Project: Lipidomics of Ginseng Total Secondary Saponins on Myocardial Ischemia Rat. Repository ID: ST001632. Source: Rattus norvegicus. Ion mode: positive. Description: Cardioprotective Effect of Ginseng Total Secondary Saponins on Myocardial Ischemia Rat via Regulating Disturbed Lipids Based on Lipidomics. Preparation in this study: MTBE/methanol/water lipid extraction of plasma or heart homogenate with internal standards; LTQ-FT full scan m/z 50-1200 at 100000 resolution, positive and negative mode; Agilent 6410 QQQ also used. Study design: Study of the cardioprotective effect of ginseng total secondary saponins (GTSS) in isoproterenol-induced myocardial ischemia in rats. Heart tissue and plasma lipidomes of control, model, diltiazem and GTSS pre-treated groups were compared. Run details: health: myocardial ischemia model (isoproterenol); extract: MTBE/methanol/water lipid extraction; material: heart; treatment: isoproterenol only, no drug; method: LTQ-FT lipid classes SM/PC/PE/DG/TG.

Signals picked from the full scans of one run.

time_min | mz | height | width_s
15.40 | 898.746 | 2.7e4 | 13
15.43 | 903.741 | 5.2e4 | 13
15.46 | 919.714 | 7.9e4 | 15
15.48 | 786.600 | 1.6e4 | 19
15.51 | 924.801 | 1.2e5 | 18
15.55 | 950.816 | 7.3e4 | 8
15.55 | 945.730 | 3.0e4 | 18
15.55 | 971.746 | 1.9e4 | 10
15.60 | 834.754 | 3.1e4 | 8
15.60 | 946.734 | 1.9e4 | 16
15.60 | 702.496 | 1.5e4 | 18
15.60 | 782.569 | 1.2e4 | 9
15.60 | 888.792 | 9.9e3 | 6
15.62 | 860.770 | 5.8e4 | 7
15.62 | 886.785 | 5.4e4 | 7
15.62 | 696.537 | 2.1e4 | 17
15.62 | 907.714 | 1.4e4 | 6
15.62 | 758.569 | 1.0e4 | 20
15.63 | 929.756 | 1.6e4 | 16
15.65 | 925.804 | 8.9e4 | 18
15.65 | 812.654 | 1.6e4 | 18
15.65 | 808.738 | 1.5e4 | 9
15.66 | 887.789 | 3.2e4 | 7
15.66 | 976.833 | 1.7e4 | 12
15.68 | 935.819 | 7.3e4 | 8
15.68 | 905.679 | 1.5e4 | 27
15.68 | 862.774 | 1.1e4 | 7
15.68 | 905.748 | 9.2e3 | 6
15.71 | 701.493 | 3.4e4 | 24
15.71 | 956.749 | 2.2e4 | 8
15.71 | 940.775 | 1.7e4 | 7
15.72 | 718.537 | 1.1e4 | 18
15.82 | 869.699 | 5.6e4 | 9
15.83 | 815.581 | 2.4e4 | 6
15.85 | 853.725 | 4.0e4 | 15
15.89 | 874.785 | 1.6e6 | 10
15.89 | 848.769 | 7.7e5 | 11
15.89 | 822.754 | 1.2e5 | 11
15.89 | 895.714 | 9.5e4 | 17
15.89 | 880.744 | 4.5e4 | 15
15.89 | 875.752 | 3.6e4 | 9
15.89 | 437.392 | 3.4e4 | 8
15.89 | 450.400 | 2.5e4 | 10
15.92 | 900.851 | 2.5e4 | 5
15.94 | 874.749 | 4.3e4 | 8
15.95 | 900.800 | 1.0e6 | 10
15.95 | 879.741 | 7.2e4 | 15
15.95 | 809.622 | 4.3e4 | 16
15.95 | 796.738 | 1.6e4 | 9
15.97 | 679.511 | 1.4e5 | 26
15.97 | 792.595 | 9.9e4 | 18
15.97 | 921.730 | 7.7e4 | 14
15.97 | 905.756 | 6.2e4 | 13
15.97 | 696.537 | 2.7e4 | 10
16.03 | 872.771 | 1.2e4 | 13
16.06 | 952.833 | 4.4e4 | 8
16.08 | 926.817 | 7.9e4 | 21
16.09 | 702.496 | 1.9e4 | 24
16.09 | 973.762 | 1.8e4 | 7
16.09 | 810.600 | 1.0e4 | 12
16.11 | 898.786 | 1.0e4 | 7
16.14 | 915.821 | 9.8e3 | 12
16.18 | 888.801 | 5.5e4 | 10
16.18 | 862.785 | 5.4e4 | 10
16.18 | 815.581 | 2.8e4 | 12
16.18 | 836.770 | 2.6e4 | 9
16.18 | 914.817 | 1.6e4 | 10
16.18 | 883.714 | 1.1e4 | 11
16.18 | 794.602 | 9.5e3 | 9
16.20 | 812.655 | 1.6e4 | 23
16.22 | 947.746 | 1.7e4 | 8
16.22 | 909.730 | 1.5e4 | 7
16.25 | 590.237 | 1.0e4 | 16
16.29 | 910.822 | 1.6e4 | 8
16.29 | 786.600 | 1.3e4 | 19
16.45 | 882.760 | 3.5e4 | 14
16.48 | 871.715 | 5.0e4 | 15
16.48 | 855.740 | 3.3e4 | 13
16.50 | 876.801 | 9.2e5 | 12
16.50 | 850.785 | 5.5e5 | 10
16.50 | 824.770 | 1.9e5 | 10
16.50 | 897.730 | 8.4e4 | 16
16.50 | 881.756 | 6.2e4 | 17
16.50 | 928.832 | 6.1e4 | 15
16.50 | 923.746 | 5.5e4 | 17
16.50 | 793.599 | 5.0e4 | 17
16.51 | 902.816 | 6.7e5 | 10
16.51 | 907.772 | 4.0e4 | 13
16.51 | 903.781 | 2.7e4 | 7
16.51 | 438.400 | 2.3e4 | 11
16.53 | 451.408 | 1.4e4 | 6
16.53 | 850.750 | 1.1e4 | 14
16.56 | 856.744 | 2.6e4 | 15
16.62 | 874.785 | 1.1e4 | 27
16.65 | 681.518 | 1.2e4 | 16
16.68 | 954.848 | 1.7e4 | 10
16.74 | 834.790 | 9.3e3 | 9
16.76 | 860.806 | 1.8e4 | 8
16.80 | 911.746 | 1.0e4 | 5
16.82 | 890.816 | 3.7e4 | 10
16.82 | 864.801 | 2.6e4 | 11
16.82 | 916.832 | 1.5e4 | 11
16.82 | 838.785 | 1.4e4 | 8
16.82 | 900.801 | 1.2e4 | 12
16.87 | 813.657 | 8.7e3 | 12
16.90 | 875.789 | 9.0e3 | 22
17.12 | 857.756 | 1.2e4 | 14
17.14 | 878.816 | 2.9e5 | 10
17.14 | 904.832 | 2.4e5 | 12
17.14 | 930.848 | 6.8e4 | 10
17.14 | 814.577 | 5.9e4 | 21
17.14 | 701.493 | 5.8e4 | 37
17.14 | 899.746 | 4.7e4 | 13
17.14 | 883.772 | 3.1e4 | 10
17.14 | 909.787 | 2.6e4 | 15
17.14 | 873.730 | 2.5e4 | 9
17.14 | 956.863 | 1.6e4 | 11
17.14 | 717.467 | 1.4e4 | 8
17.14 | 881.826 | 1.2e4 | 9
17.15 | 852.801 | 1.5e5 | 9
17.15 | 857.832 | 5.5e4 | 9
17.15 | 925.761 | 5.5e4 | 10
17.20 | 880.823 | 5.6e4 | 11
17.21 | 910.791 | 1.5e4 | 12
17.42 | 862.821 | 1.6e4 | 11
17.42 | 836.806 | 1.1e4 | 12
17.47 | 863.825 | 1.2e4 | 11
17.52 | 892.832 | 1.2e4 | 13
17.52 | 866.816 | 1.0e4 | 10
17.55 | 918.848 | 1.2e4 | 13
17.60 | 590.237 | 1.1e4 | 43
17.66 | 812.654 | 1.4e4 | 83
17.85 | 932.863 | 3.0e4 | 12
17.87 | 906.848 | 5.4e4 | 11
17.87 | 958.880 | 1.8e4 | 12
17.87 | 927.777 | 1.3e4 | 12
17.87 | 984.895 | 1.1e4 | 11
17.90 | 880.832 | 4.7e4 | 12
17.90 | 901.761 | 9.6e3 | 12
18.08 | 403.232 | 9.0e3 | 9
18.26 | 590.237 | 8.8e3 | 29
18.60 | 960.896 | 1.3e4 | 12
18.60 | 934.879 | 1.0e4 | 13
18.60 | 986.911 | 9.5e3 | 11
18.62 | 1061.961 | 2.0e4 | 9
18.71 | 441.188 | 1.0e4 | 25
19.80 | 441.188 | 1.1e4 | 43
20.05 | 429.240 | 9.3e3 | 5
21.01 | 429.240 | 9.5e3 | 36
22.23 | 429.240 | 9.6e3 | 41
